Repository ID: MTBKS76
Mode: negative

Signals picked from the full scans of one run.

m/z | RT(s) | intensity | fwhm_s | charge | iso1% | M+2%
845.011 | 399 | 5.5e3 | 8 | - | - | -
599.032 | 399 | 5.2e3 | 7 | - | - | -
864.996 | 401 | 1.4e4 | 12 | - | - | -
763.120 | 401 | 1.3e4 | 14 | - | - | -
747.146 | 401 | 1.2e4 | 14 | 1 | 29 | -
849.022 | 401 | 9.8e3 | 12 | 1 | 33 | -
202.515 | 401 | 9.7e3 | 12 | - | - | -
210.502 | 401 | 9.7e3 | 10 | - | - | -
857.968 | 401 | 6.9e3 | 5 | - | - | -
1057.023 | 401 | 4.7e3 | 10 | - | - | -
656.995 | 401 | 4.4e3 | 14 | - | - | -
288.987 | 401 | 3.3e3 | 23 | - | - | -
199.021 | 401 | 3.0e3 | 10 | - | - | -
555.014 | 403 | 1.0e4 | 18 | - | - | -
427.011 | 403 | 9.7e3 | 23 | - | - | -
539.051 | 403 | 9.3e3 | 20 | - | - | -
458.958 | 403 | 8.8e3 | 19 | - | - | -
555.027 | 403 | 7.9e3 | 16 | - | - | -
880.971 | 403 | 5.3e3 | 8 | - | - | -
540.963 | 403 | 4.7e3 | 20 | - | - | -
407.005 | 403 | 4.4e3 | 10 | - | - | -
717.018 | 403 | 3.3e3 | 9 | - | - | -
133.014 | 403 | 2.6e3 | 26 | - | - | -
616.960 | 403 | 2.5e3 | 7 | - | - | -
805.418 | 405 | 1.0e4 | 29 | 1 | 42 | -
631.115 | 405 | 5.3e3 | 12 | - | - | -
785.000 | 405 | 2.7e3 | 12 | - | - | -
977.132 | 405 | 2.2e3 | 11 | - | - | -
806.992 | 406 | 4.7e3 | 18 | - | - | -
569.981 | 406 | 3.4e3 | 16 | - | - | -
791.018 | 406 | 3.3e3 | 20 | - | - | -
726.992 | 406 | 3.2e3 | 20 | - | - | -
511.169 | 406 | 2.3e3 | 10 | - | - | -
595.002 | 406 | 2.2e3 | 24 | - | - | -
886.981 | 406 | 1.3e3 | 20 | - | - | -
592.982 | 408 | 9.9e3 | 20 | 1 | 17 | -
497.011 | 408 | 9.2e3 | 26 | - | - | -
689.141 | 408 | 4.7e3 | 27 | - | - | -
445.001 | 408 | 4.6e3 | 28 | - | - | -
705.116 | 408 | 4.1e3 | 22 | - | - | -
308.099 | 408 | 3.2e3 | 16 | - | - | -
423.019 | 408 | 1.9e3 | 24 | - | - | -
754.978 | 408 | 1.3e3 | 13 | - | - | -
470.152 | 408 | 1.0e3 | 12 | - | - | -
595.020 | 410 | 8.5e3 | 19 | - | - | -
579.045 | 410 | 6.5e3 | 15 | - | - | -
460.974 | 410 | 5.4e3 | 22 | - | - | -
377.953 | 410 | 3.9e3 | 39 | - | - | -
387.019 | 410 | 3.7e3 | 15 | - | - | -
809.028 | 410 | 2.7e3 | 7 | - | - | -
284.039 | 410 | 2.3e3 | 15 | - | - | -
226.065 | 410 | 2.1e3 | 13 | - | - | -
725.200 | 410 | 1.1e3 | 11 | - | - | -
653.026 | 412 | 5.6e3 | 27 | - | - | -
402.992 | 412 | 3.3e3 | 13 | - | - | -
329.013 | 412 | 2.6e3 | 15 | - | - | -
647.110 | 412 | 2.5e3 | 40 | - | - | -
173.512 | 412 | 2.3e3 | 28 | - | - | -
481.045 | 412 | 2.2e3 | 22 | - | - | -
181.499 | 412 | 2.2e3 | 21 | - | - | -
668.984 | 412 | 2.2e3 | 24 | - | - | -
521.040 | 412 | 1.8e3 | 15 | - | - | -
173.009 | 412 | 1.5e3 | 17 | - | - | -
520.978 | 412 | 1.5e3 | 21 | - | - | -
460.957 | 412 | 1.3e3 | 14 | - | - | -
541.027 | 412 | 1.2e3 | 15 | - | - | -
536.972 | 412 | 1.0e3 | 31 | - | - | -
475.131 | 413 | 1.3e4 | 36 | 1 | 20 | -
534.976 | 413 | 8.1e3 | 27 | - | - | -
733.010 | 413 | 4.4e3 | 15 | - | - | -
362.989 | 413 | 4.0e3 | 28 | 1 | 17 | -
637.050 | 413 | 3.0e3 | 32 | - | - | -
537.015 | 413 | 2.7e3 | 11 | - | - | -
344.987 | 413 | 2.3e3 | 11 | - | - | -
616.981 | 413 | 2.1e3 | 33 | - | - | -
313.078 | 413 | 2.0e3 | 31 | - | - | -
631.136 | 413 | 2.0e3 | 37 | - | - | -
349.000 | 413 | 2.0e3 | 14 | - | - | -
764.962 | 413 | 1.6e3 | 20 | - | - | -
561.033 | 415 | 8.2e3 | 26 | - | - | -
503.028 | 415 | 7.4e3 | 40 | 1 | 22 | -
748.986 | 415 | 4.1e3 | 24 | - | - | -
364.996 | 415 | 3.5e3 | 17 | - | - | -
669.002 | 415 | 3.1e3 | 19 | - | - | -
511.975 | 415 | 2.6e3 | 17 | - | - | -
402.969 | 415 | 2.1e3 | 75 | - | - | -
596.053 | 415 | 1.9e3 | 16 | - | - | -
717.034 | 415 | 1.6e3 | 20 | - | - | -
230.991 | 415 | 1.5e3 | 23 | - | - | -
152.496 | 415 | 1.3e3 | 52 | - | - | -
614.964 | 415 | 1.3e3 | 15 | - | - | -
775.044 | 415 | 1.2e3 | 12 | - | - | -
675.007 | 417 | 5.2e3 | 38 | - | - | -
690.981 | 417 | 4.7e3 | 36 | - | - | -
610.996 | 417 | 2.5e3 | 75 | - | - | -
400.954 | 417 | 2.4e3 | 33 | - | - | -
653.009 | 417 | 1.8e3 | 32 | - | - | -
310.979 | 417 | 1.4e3 | 20 | - | - | -
308.063 | 417 | 1.2e3 | 22 | - | - | -
444.962 | 417 | 1.0e3 | 11 | - | - | -
384.980 | 419 | 5.0e3 | 42 | - | - | -
580.078 | 419 | 2.1e3 | 16 | - | - | -
482.956 | 419 | 1.7e3 | 14 | - | - | -
618.033 | 419 | 1.5e3 | 16 | - | - | -
326.953 | 419 | 1.1e3 | 27 | - | - | -
512.983 | 421 | 1.2e3 | 21 | - | - | -
274.981 | 421 | 1.2e3 | 22 | - | - | -
565.050 | 421 | 1.1e3 | 45 | - | - | -
576.003 | 421 | 1.1e3 | 19 | - | - | -
538.047 | 423 | 2.7e3 | 17 | - | - | -
388.050 | 423 | 2.1e3 | 17 | - | - | -
659.032 | 423 | 1.9e3 | 49 | - | - | -
636.046 | 423 | 1.6e3 | 23 | - | - | -
406.962 | 423 | 1.6e3 | 26 | - | - | -
556.959 | 423 | 1.5e3 | 41 | - | - | -
560.029 | 425 | 2.7e3 | 19 | - | - | -
544.055 | 425 | 1.5e3 | 22 | - | - | -
341.109 | 428 | 2.3e3 | 42 | - | - | -
346.019 | 428 | 2.1e3 | 27 | - | - | -
540.984 | 428 | 2.0e3 | 34 | - | - | -
694.052 | 428 | 1.4e3 | 22 | - | - | -
696.988 | 428 | 1.3e3 | 27 | - | - | -
387.115 | 430 | 5.8e3 | 48 | 1 | 16 | -
369.006 | 430 | 3.3e3 | 47 | - | - | -
404.024 | 430 | 1.2e3 | 22 | - | - | -
220.959 | 432 | 6.9e3 | 47 | - | - | -
330.045 | 432 | 2.5e3 | 30 | - | - | -
502.023 | 432 | 1.8e3 | 26 | - | - | -
399.026 | 432 | 1.5e3 | 37 | - | - | -
391.033 | 432 | 1.4e3 | 14 | - | - | -
486.049 | 432 | 1.1e3 | 23 | - | - | -
216.976 | 434 | 1.4e3 | 26 | - | - | -
401.023 | 434 | 1.0e3 | 53 | - | - | -
548.941 | 442 | 1.1e3 | 49 | - | - | -
528.167 | 445 | 1.3e3 | 40 | - | - | -
558.974 | 448 | 1.9e3 | 59 | - | - | -
392.937 | 448 | 1.6e3 | 81 | - | - | -
1041.645 | 448 | 1.5e3 | 113 | - | - | -
424.951 | 448 | 1.2e3 | 45 | - | - | -
1234.713 | 448 | 9.9e2 | 62 | - | - | -
386.995 | 450 | 2.1e3 | 82 | - | - | -
498.951 | 450 | 1.7e3 | 45 | - | - | -
546.944 | 450 | 1.4e3 | 61 | - | - | -
390.940 | 453 | 2.4e3 | 69 | - | - | -
596.024 | 453 | 1.7e3 | 44 | - | - | -
216.976 | 453 | 1.5e3 | 39 | - | - | -
332.982 | 453 | 1.4e3 | 52 | - | - | -
618.005 | 453 | 1.4e3 | 44 | - | - | -
262.972 | 455 | 1.4e3 | 54 | - | - | -
284.963 | 455 | 1.3e3 | 41 | - | - | -
919.391 | 455 | 1.2e3 | 47 | 1 | 49 | -
376.963 | 458 | 2.2e3 | 75 | - | - | -
654.958 | 458 | 1.9e3 | 47 | - | - | -
342.948 | 458 | 1.4e3 | 56 | - | - | -
788.978 | 458 | 1.4e3 | 52 | - | - | -
402.960 | 458 | 1.1e3 | 72 | - | - | -
632.976 | 460 | 4.5e3 | 56 | - | - | -
643.174 | 460 | 2.8e3 | 23 | 1 | 22 | -
348.956 | 460 | 2.1e3 | 59 | - | - | -
777.195 | 460 | 1.3e3 | 20 | - | - | -
408.977 | 460 | 1.2e3 | 46 | - | - | -
660.111 | 460 | 1.1e3 | 49 | - | - | -
607.174 | 460 | 1.1e3 | 15 | - | - | -
476.970 | 463 | 6.0e3 | 74 | 1 | 17 | -
455.105 | 463 | 4.1e3 | 39 | 1 | 20 | -
326.974 | 463 | 3.9e3 | 56 | - | - | -
321.083 | 463 | 3.6e3 | 61 | - | - | -
482.978 | 463 | 3.0e3 | 52 | - | - | -
350.989 | 463 | 2.7e3 | 52 | - | - | -
319.947 | 463 | 2.6e3 | 44 | - | - | -
751.022 | 463 | 2.1e3 | 39 | - | - | -
357.005 | 463 | 1.3e3 | 33 | - | - | -
453.969 | 463 | 1.3e3 | 39 | - | - | -
749.420 | 463 | 1.3e3 | 76 | - | - | -
985.329 | 463 | 1.2e3 | 66 | - | - | -
473.152 | 463 | 1.2e3 | 20 | - | - | -
597.013 | 463 | 1.0e3 | 26 | - | - | -
439.005 | 466 | 1.1e4 | 49 | - | - | -
617.001 | 466 | 8.3e3 | 49 | - | - | -
579.044 | 466 | 7.1e3 | 44 | 1 | 24 | -
290.021 | 466 | 3.1e3 | 76 | 1 | 25 | -
326.965 | 466 | 2.6e3 | 49 | - | - | -
320.955 | 466 | 2.1e3 | 52 | - | - | -
144.509 | 466 | 1.8e3 | 52 | - | - | -
454.977 | 466 | 1.7e3 | 44 | - | - | -
766.995 | 466 | 1.6e3 | 46 | - | - | -
632.958 | 466 | 1.4e3 | 28 | - | - | -
290.994 | 466 | 1.4e3 | 33 | - | - | -
477.087 | 466 | 1.3e3 | 46 | - | - | -
342.939 | 466 | 1.2e3 | 54 | - | - | -
609.973 | 466 | 1.1e3 | 36 | - | - | -
735.047 | 466 | 1.0e3 | 33 | - | - | -
610.980 | 468 | 3.7e3 | 41 | 1 | 17 | -
595.004 | 468 | 3.6e3 | 44 | - | - | -
446.025 | 468 | 2.4e3 | 41 | - | - | -
903.417 | 468 | 2.2e3 | 41 | 1 | 45 | -
542.999 | 468 | 1.9e3 | 39 | - | - | -
201.002 | 468 | 1.8e3 | 63 | - | - | -
773.004 | 468 | 1.8e3 | 36 | - | - | -
1119.350 | 468 | 1.4e3 | 41 | - | - | -
